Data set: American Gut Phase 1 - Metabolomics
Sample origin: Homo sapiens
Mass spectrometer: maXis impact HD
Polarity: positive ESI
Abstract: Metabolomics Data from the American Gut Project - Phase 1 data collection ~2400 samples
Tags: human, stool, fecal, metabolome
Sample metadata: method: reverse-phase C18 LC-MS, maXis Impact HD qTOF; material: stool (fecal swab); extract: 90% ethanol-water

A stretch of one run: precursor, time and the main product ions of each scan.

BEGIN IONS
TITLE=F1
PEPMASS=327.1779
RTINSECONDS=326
327.1782 999
325.1612 64
325.1125 55
310.1812 48
269.0945 46
267.2280 43
215.1836 39
183.0945 49
149.1352 40
144.0894 42
123.0794 43
117.0924 45
91.0545 37
75.0092 55
END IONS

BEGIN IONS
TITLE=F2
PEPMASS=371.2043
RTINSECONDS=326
371.2043 999
369.2786 59
355.2665 96
353.1985 43
339.0699 41
337.2393 44
278.7275 46
249.1824 55
230.1080 39
224.2152 39
214.1232 38
162.1132 39
141.0864 37
133.0952 66
END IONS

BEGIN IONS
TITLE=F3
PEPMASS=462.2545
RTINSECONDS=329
462.2601 999
459.3401 117
437.2295 117
437.1777 110
420.2353 123
419.2206 636
419.1785 226
397.1113 166
299.2626 230
295.2279 123
281.2183 143
262.1250 107
195.0056 183
111.1117 110
END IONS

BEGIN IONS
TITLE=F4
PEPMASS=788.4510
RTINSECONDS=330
785.5259 70
785.4048 79
607.3374 72
463.2527 177
462.2562 999
459.3438 67
420.2138 152
419.2177 534
379.7918 62
299.2597 103
269.1549 86
195.0016 79
177.0986 61
133.0852 103
END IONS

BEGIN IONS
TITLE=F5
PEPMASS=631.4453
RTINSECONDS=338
631.4456 154
614.4153 45
613.4168 101
200.1728 124
199.1685 999
133.0848 95
89.0585 40
END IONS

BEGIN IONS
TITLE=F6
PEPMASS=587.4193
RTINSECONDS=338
587.4183 145
570.3926 48
569.3922 175
200.1730 120
199.1686 999
177.1127 45
133.0852 40
89.0588 33
END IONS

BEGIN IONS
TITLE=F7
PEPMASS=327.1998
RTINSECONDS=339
327.2023 999
325.2061 386
309.1889 400
289.1491 373
264.1498 400
255.2424 666
199.1744 786
199.0358 426
194.9559 413
186.0325 400
174.0758 493
167.0130 413
91.0550 506
89.0580 519
END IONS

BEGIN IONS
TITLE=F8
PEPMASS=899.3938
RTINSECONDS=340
899.3940 999
897.4002 608
896.4055 144
840.3792 107
839.3615 216
837.3958 129
779.3556 111
719.3413 131
597.3016 151
397.2363 153
338.2191 101
277.1942 107
209.1302 111
199.1428 129
END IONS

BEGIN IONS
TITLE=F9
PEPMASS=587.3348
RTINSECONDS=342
587.3392 274
585.3515 195
550.3141 119
533.3051 313
532.3027 837
314.2759 224
313.2727 999
227.1777 149
220.0361 127
199.1700 103
176.0912 531
158.0804 596
140.0683 137
122.0628 180
END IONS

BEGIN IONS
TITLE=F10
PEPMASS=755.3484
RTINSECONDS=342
755.3550 999
753.3631 816
752.4067 112
751.3607 110
695.3476 144
695.3071 112
693.3417 136
635.2988 174
633.3256 112
575.2913 157
515.2661 202
513.2787 89
455.2349 150
133.0881 117
END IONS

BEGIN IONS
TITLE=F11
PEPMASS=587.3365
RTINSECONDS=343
587.3347 324
550.3121 90
533.3100 229
532.3032 686
514.2954 163
314.2765 156
313.2732 999
294.0750 87
220.0397 112
199.1698 133
176.0909 449
158.0805 376
140.0706 106
122.0598 146
END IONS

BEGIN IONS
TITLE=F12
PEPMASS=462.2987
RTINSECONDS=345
462.2996 999
459.3875 113
459.1751 116
458.1631 170
446.3456 104
435.1817 131
435.1447 111
425.2841 113
417.1359 96
385.3163 113
290.2813 138
235.0572 96
133.0846 109
116.0716 101
END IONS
